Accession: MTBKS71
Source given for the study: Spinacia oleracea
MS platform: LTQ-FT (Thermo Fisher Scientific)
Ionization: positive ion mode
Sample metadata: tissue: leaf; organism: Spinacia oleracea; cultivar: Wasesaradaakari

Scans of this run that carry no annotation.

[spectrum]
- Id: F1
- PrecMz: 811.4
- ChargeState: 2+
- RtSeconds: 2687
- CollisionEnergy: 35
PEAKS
308.2: 5, 625.3: 5
666.0: 38, 666.9: 9
679.7: 57, 680.4: 77
722.6: 29, 723.6: 7
727.6: 6, 736.3: 85
737.0: 100, 780.1: 5
787.8: 12, 788.6: 18
793.1: 15, 794.0: 9
994.4: 6, 1065.4: 13
1066.4: 10, 1164.4: 32
1165.5: 24, 1166.6: 7
1221.5: 19, 1222.5: 16
1223.5: 5

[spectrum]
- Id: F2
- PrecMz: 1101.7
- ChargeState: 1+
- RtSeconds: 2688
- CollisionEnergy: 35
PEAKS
339.1: 7, 485.3: 19
486.2: 9, 504.1: 8
607.3: 10, 647.3: 31
665.2: 100, 891.4: 8
892.3: 6, 970.4: 5
1043.4: 15, 1083.4: 27

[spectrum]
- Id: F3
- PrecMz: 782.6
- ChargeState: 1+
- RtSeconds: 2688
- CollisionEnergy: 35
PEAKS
262.1: 9, 263.2: 6
355.2: 18, 441.1: 13
443.4: 7, 500.6: 6
502.3: 100, 504.2: 6
518.0: 7, 518.7: 4
520.3: 59, 522.5: 5
599.6: 27, 640.4: 7
641.6: 14, 722.2: 16
763.6: 16

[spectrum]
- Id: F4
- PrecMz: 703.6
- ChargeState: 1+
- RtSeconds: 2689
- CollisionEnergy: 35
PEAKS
560.4: 10, 578.5: 76
626.2: 7, 671.1: 10
685.3: 100

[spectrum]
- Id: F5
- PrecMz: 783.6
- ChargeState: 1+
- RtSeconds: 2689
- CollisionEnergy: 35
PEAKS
359.2: 4, 500.2: 24
502.4: 100, 503.4: 27
505.3: 27, 518.2: 15
519.3: 9, 520.3: 39
521.3: 9, 523.5: 5
578.0: 4, 600.0: 17
641.5: 7, 738.6: 17

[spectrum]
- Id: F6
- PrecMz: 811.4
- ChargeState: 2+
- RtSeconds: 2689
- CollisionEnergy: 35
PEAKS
666.1: 22, 680.0: 65
680.9: 9, 722.5: 16
723.5: 4, 727.6: 4
736.6: 100, 737.4: 16
788.0: 15, 792.8: 5
793.6: 4, 994.4: 4
1065.4: 9, 1066.4: 6
1164.5: 19, 1165.5: 15
1221.5: 11, 1222.5: 7

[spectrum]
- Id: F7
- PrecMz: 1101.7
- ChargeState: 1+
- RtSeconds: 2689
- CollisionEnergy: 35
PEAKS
339.2: 6, 391.2: 5
485.3: 17, 486.3: 7
504.2: 5, 607.3: 11
647.3: 24, 665.2: 100
891.3: 7, 892.4: 4
988.5: 4, 1043.3: 12
1073.5: 5, 1083.5: 26

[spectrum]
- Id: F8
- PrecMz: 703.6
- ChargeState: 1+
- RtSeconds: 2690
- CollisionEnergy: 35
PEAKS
560.5: 10, 578.4: 72
685.3: 100

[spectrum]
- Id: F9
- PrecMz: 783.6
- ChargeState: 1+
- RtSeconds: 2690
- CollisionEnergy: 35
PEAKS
455.1: 13, 477.4: 18
500.2: 40, 501.5: 24
502.3: 100, 503.3: 72
504.3: 18, 519.1: 6
520.3: 12, 522.2: 21
523.5: 14, 599.5: 25
600.5: 20, 641.4: 32
642.5: 16

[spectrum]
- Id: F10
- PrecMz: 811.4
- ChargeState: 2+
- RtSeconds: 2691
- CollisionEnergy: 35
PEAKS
665.7: 10, 666.4: 12
680.0: 64, 680.9: 10
722.6: 15, 728.0: 6
736.6: 100, 737.5: 10
788.1: 13, 793.1: 7
1065.4: 8, 1066.4: 4
1164.5: 18, 1165.5: 12
1221.4: 9, 1222.5: 7

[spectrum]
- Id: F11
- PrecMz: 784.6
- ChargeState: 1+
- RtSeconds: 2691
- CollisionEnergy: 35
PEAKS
291.3: 7, 303.8: 9
346.6: 20, 359.4: 41
432.7: 6, 500.3: 15
503.4: 21, 504.3: 27
506.4: 7, 519.1: 9
522.2: 9, 599.5: 9
643.5: 100, 678.8: 11
724.2: 4, 740.7: 5

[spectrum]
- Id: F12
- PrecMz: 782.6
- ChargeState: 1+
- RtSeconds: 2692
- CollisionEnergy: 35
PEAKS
262.2: 6, 359.4: 12
377.7: 16, 500.2: 31
502.3: 69, 504.3: 22
518.1: 19, 520.2: 100
522.2: 28, 599.5: 7
641.5: 48, 722.7: 47

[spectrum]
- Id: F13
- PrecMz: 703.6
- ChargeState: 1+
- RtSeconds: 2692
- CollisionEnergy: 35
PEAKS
560.6: 5, 578.5: 68
626.4: 6, 685.3: 100

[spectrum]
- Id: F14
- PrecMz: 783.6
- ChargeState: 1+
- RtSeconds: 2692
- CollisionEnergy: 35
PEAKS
291.2: 4, 443.4: 7
500.3: 26, 502.4: 100
503.5: 21, 520.5: 37
521.4: 9, 522.5: 41
599.6: 9, 603.7: 6
627.0: 7, 641.5: 18
642.6: 10, 724.0: 13

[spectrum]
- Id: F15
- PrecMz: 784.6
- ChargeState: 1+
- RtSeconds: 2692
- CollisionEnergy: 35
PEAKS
359.4: 24, 502.4: 14
503.4: 31, 504.4: 10
519.0: 8, 524.2: 6
549.4: 7, 575.5: 13
599.4: 7, 601.6: 6
643.4: 100, 645.4: 6
688.4: 8, 704.4: 8
739.5: 8, 766.2: 4

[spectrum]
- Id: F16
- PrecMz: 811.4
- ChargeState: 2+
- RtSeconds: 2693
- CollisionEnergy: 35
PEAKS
666.1: 20, 666.9: 6
680.1: 50, 681.0: 18
722.8: 19, 723.5: 8
727.9: 9, 736.6: 100
737.4: 27, 788.6: 13
793.7: 6, 1065.4: 6
1066.4: 10, 1164.5: 13
1165.5: 17, 1166.6: 6
1221.5: 8, 1222.5: 10

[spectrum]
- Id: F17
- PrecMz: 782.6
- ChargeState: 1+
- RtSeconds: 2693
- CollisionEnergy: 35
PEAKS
443.5: 8, 457.5: 4
500.4: 8, 501.7: 21
502.4: 100, 504.7: 12
518.4: 27, 520.3: 60
522.4: 14, 546.6: 12
599.4: 10, 641.4: 85
642.1: 8, 657.4: 14
699.1: 11, 707.5: 9
722.6: 21, 763.8: 28

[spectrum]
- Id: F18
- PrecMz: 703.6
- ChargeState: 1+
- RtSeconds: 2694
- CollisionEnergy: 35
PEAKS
560.5: 5, 578.4: 53
685.3: 100

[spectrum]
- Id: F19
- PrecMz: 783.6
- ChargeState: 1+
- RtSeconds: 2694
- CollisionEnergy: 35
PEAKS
262.0: 10, 266.4: 5
319.4: 4, 355.3: 6
443.2: 10, 500.5: 20
501.3: 7, 502.3: 100
503.4: 9, 504.3: 14
518.0: 15, 518.8: 4
520.3: 50, 521.3: 5
547.2: 4, 599.3: 37
600.2: 6, 608.6: 5
641.9: 10, 671.5: 5
724.4: 5, 747.4: 13

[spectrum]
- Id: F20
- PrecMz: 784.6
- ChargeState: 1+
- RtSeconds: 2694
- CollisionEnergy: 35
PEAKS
285.4: 12, 289.6: 10
312.2: 11, 319.4: 13
346.6: 17, 359.0: 26
359.6: 9, 393.2: 5
503.4: 22, 520.3: 7
521.6: 14, 522.3: 7
586.2: 9, 599.6: 17
601.4: 27, 606.4: 7
643.4: 100, 652.5: 7
674.4: 14, 724.5: 5
725.5: 8

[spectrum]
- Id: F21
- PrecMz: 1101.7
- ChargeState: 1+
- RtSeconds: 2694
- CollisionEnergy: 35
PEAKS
339.2: 6, 485.3: 16
486.3: 7, 504.2: 6
536.2: 6, 607.1: 11
647.2: 26, 665.2: 100
988.3: 5, 1043.4: 18
1083.6: 22

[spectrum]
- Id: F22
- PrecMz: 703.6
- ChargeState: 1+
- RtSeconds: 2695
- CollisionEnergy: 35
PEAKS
578.4: 67, 685.4: 100

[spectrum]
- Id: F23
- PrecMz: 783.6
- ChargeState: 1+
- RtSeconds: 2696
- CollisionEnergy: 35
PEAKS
319.3: 9, 341.3: 5
355.6: 12, 383.8: 7
445.1: 5, 502.6: 100
503.4: 7, 504.5: 6
520.3: 42, 522.6: 4
544.4: 5, 599.5: 11
641.9: 21, 724.2: 6
761.7: 21

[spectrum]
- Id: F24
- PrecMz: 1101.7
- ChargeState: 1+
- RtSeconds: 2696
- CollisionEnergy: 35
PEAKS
339.1: 7, 391.2: 4
485.2: 18, 486.2: 9
504.3: 6, 598.3: 4
607.3: 10, 647.2: 33
665.2: 100, 891.3: 7
892.3: 4, 1043.4: 17
1083.6: 27

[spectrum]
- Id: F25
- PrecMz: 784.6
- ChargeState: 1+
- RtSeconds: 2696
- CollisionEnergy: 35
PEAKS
289.5: 7, 303.3: 4
317.5: 8, 330.3: 15
339.6: 8, 341.3: 5
359.2: 63, 393.1: 5
423.2: 11, 501.8: 7
502.6: 25, 503.4: 22
504.2: 61, 506.7: 8
521.1: 12, 522.5: 4
524.1: 11, 566.3: 12
587.2: 8, 589.4: 4
599.6: 10, 601.2: 13
605.5: 16, 629.6: 4
643.4: 100, 646.4: 9
692.5: 10, 766.5: 12

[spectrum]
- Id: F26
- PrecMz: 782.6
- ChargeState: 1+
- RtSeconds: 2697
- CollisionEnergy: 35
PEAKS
262.2: 16, 355.4: 36
359.2: 12, 443.4: 34
479.3: 14, 500.3: 43
502.2: 100, 503.9: 45
520.3: 36, 522.2: 43
599.2: 21, 641.4: 41
642.1: 11, 759.2: 9
764.1: 8

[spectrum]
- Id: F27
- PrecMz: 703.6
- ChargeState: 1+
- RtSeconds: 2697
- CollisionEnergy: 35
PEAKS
560.4: 8, 578.5: 67
685.3: 100

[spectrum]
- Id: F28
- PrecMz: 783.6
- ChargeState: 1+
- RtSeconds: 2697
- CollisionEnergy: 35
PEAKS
244.0: 11, 258.3: 8
263.9: 5, 500.3: 18
501.4: 12, 502.4: 100
503.4: 82, 518.1: 19
519.9: 28, 520.6: 71
521.5: 18, 641.4: 11
642.7: 45

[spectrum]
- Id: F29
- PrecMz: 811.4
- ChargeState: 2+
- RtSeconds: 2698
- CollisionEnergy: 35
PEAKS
666.0: 24, 667.0: 4
680.0: 68, 680.9: 14
722.6: 18, 727.6: 6
736.5: 100, 737.4: 15
788.2: 13, 789.0: 4
793.3: 8, 994.4: 5
1065.4: 7, 1066.4: 6
1164.5: 19, 1165.5: 13
1221.5: 10, 1222.5: 8

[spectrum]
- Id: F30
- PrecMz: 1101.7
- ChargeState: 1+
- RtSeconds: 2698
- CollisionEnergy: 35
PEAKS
339.1: 6, 485.2: 17
486.2: 5, 504.3: 5
598.4: 4, 607.2: 11
647.3: 25, 665.2: 100
891.3: 6, 892.4: 5
1043.4: 16, 1083.6: 22

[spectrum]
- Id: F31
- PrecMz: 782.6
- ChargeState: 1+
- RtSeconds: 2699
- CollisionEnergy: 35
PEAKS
262.2: 34, 359.1: 11
500.3: 59, 502.3: 100
519.8: 25, 520.5: 16
599.2: 10, 641.3: 79
665.8: 6, 722.3: 23

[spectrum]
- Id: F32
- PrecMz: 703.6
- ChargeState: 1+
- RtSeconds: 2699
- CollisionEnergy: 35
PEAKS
560.5: 8, 578.5: 71
626.2: 8, 685.4: 100

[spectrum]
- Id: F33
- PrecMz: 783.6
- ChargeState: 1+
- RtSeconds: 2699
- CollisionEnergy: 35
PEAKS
337.1: 4, 445.9: 7
500.5: 11, 501.3: 12
502.3: 100, 503.5: 35
504.3: 21, 505.4: 6
518.1: 14, 519.8: 15
520.4: 92, 521.4: 12
523.5: 5, 599.5: 6
600.5: 18, 630.3: 12
641.2: 8, 736.3: 15

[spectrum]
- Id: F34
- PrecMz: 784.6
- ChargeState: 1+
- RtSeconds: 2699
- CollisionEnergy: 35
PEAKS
255.1: 6, 291.3: 6
341.1: 13, 355.3: 4
359.3: 27, 444.0: 5
500.6: 7, 502.2: 14
503.3: 24, 504.4: 16
506.4: 11, 520.4: 6
521.2: 10, 522.2: 7
543.0: 9, 643.3: 100
661.5: 32, 672.2: 9
695.4: 14, 741.5: 18
766.7: 15

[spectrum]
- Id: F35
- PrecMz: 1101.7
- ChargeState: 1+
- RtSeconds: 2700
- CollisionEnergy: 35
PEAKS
339.2: 7, 485.3: 16
486.2: 10, 504.3: 8
607.2: 12, 647.2: 22
665.3: 100, 891.4: 6
892.3: 5, 1043.3: 18
1083.5: 20

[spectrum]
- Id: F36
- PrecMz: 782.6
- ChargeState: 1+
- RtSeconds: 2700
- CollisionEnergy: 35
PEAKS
355.3: 22, 500.4: 33
502.3: 100, 504.3: 12
520.4: 76, 522.5: 15
584.1: 5, 599.4: 15
641.4: 46, 672.3: 5
684.0: 9, 694.3: 15
708.5: 8, 722.5: 17
723.5: 18

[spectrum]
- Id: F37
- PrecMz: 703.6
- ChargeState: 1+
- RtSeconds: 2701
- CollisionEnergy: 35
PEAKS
560.4: 6, 578.5: 75
684.8: 14, 685.4: 100

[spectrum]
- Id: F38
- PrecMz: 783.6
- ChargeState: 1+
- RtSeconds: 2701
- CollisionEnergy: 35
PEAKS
500.3: 18, 502.3: 100
503.4: 15, 504.4: 9
505.5: 6, 518.4: 10
519.5: 6, 520.3: 52
521.1: 9, 523.4: 6
599.5: 27, 708.5: 8

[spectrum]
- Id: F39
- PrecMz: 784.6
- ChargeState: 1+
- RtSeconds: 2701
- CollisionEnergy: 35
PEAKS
271.0: 6, 319.1: 7
331.2: 4, 341.5: 8
359.3: 36, 457.2: 6
502.4: 19, 503.4: 32
504.6: 6, 522.6: 12
598.8: 5, 601.3: 8
603.4: 6, 643.4: 100
644.1: 5, 671.6: 19
686.5: 6, 704.8: 6
738.3: 4, 741.3: 14

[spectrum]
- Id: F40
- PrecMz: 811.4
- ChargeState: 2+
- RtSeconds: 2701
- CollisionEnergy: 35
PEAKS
666.2: 29, 666.9: 7
679.8: 21, 680.4: 61
681.4: 9, 722.6: 24
723.5: 5, 727.7: 9
736.6: 100, 737.4: 30
788.4: 19, 793.5: 14
1065.3: 9, 1066.4: 8
1164.4: 16, 1165.5: 22
1166.4: 7, 1221.5: 8
1222.5: 9, 1223.5: 7

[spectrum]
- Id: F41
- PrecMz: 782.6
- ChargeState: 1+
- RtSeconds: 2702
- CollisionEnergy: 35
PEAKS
319.5: 7, 372.6: 8
446.3: 47, 500.1: 51
502.3: 100, 518.6: 8
522.4: 10, 590.1: 9
627.3: 9, 641.3: 24
722.7: 5, 723.6: 5
739.5: 8

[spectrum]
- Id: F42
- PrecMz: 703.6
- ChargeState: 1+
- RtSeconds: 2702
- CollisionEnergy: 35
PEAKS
560.6: 9, 578.5: 80
626.2: 11, 685.3: 100

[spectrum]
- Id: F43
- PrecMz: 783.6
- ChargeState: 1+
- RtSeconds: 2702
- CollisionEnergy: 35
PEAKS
488.3: 16, 500.4: 12
502.4: 100, 503.3: 20
504.3: 7, 520.3: 79
521.4: 33, 522.2: 8
599.3: 7, 603.3: 5
641.5: 6, 723.5: 4
739.3: 4

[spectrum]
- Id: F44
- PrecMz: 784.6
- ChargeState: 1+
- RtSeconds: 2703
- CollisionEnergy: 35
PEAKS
277.4: 6, 299.5: 5
319.4: 6, 341.4: 13
347.2: 12, 359.3: 17
500.4: 17, 502.3: 10
503.4: 18, 504.5: 18
505.3: 6, 506.6: 11
522.3: 10, 524.6: 7
643.5: 100, 686.7: 9
704.7: 7, 766.4: 16

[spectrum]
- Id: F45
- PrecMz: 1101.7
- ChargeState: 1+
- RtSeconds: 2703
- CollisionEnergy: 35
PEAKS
339.2: 9, 485.2: 17
486.3: 10, 607.4: 11
632.4: 4, 647.3: 28
664.7: 6, 665.4: 100
891.2: 5, 892.3: 5
970.5: 4, 1043.2: 16
1083.6: 23

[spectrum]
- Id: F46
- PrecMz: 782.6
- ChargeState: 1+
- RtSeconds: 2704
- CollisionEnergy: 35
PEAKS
359.4: 23, 500.1: 11
502.4: 60, 504.7: 9
518.4: 36, 520.5: 67
599.7: 14, 627.5: 7
641.5: 100, 651.8: 12
708.4: 6, 722.3: 19
723.3: 11

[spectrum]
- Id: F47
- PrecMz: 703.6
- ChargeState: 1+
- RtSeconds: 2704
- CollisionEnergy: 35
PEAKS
560.5: 4, 578.5: 63
626.1: 8, 685.4: 100

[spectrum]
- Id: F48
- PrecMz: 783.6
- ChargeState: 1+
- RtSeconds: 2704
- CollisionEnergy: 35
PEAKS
359.5: 6, 417.0: 8
443.2: 21, 500.4: 16
501.4: 19, 502.4: 100
503.3: 19, 504.5: 12
518.5: 29, 519.9: 30
520.7: 42, 521.7: 45
526.3: 9, 583.4: 8
599.3: 4, 641.2: 8
642.4: 26, 724.6: 8

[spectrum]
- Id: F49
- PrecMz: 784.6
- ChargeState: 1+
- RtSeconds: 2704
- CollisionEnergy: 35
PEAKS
359.2: 18, 502.3: 20
503.5: 10, 504.2: 20
506.3: 7, 520.2: 11
521.4: 7, 522.3: 21
524.4: 10, 599.5: 5
601.5: 6, 612.5: 9
643.3: 100, 679.6: 8
741.3: 4

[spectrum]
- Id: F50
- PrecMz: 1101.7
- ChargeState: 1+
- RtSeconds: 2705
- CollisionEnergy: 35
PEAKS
339.2: 8, 485.2: 15
486.2: 10, 504.2: 9
607.4: 8, 647.3: 31
665.2: 100, 891.3: 7
892.3: 6, 1043.5: 11
1083.6: 23

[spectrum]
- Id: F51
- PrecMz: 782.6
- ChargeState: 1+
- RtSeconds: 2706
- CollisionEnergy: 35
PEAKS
500.2: 11, 502.3: 90
504.2: 8, 520.5: 100
522.1: 16, 599.3: 21
641.0: 25, 641.6: 26
723.1: 7
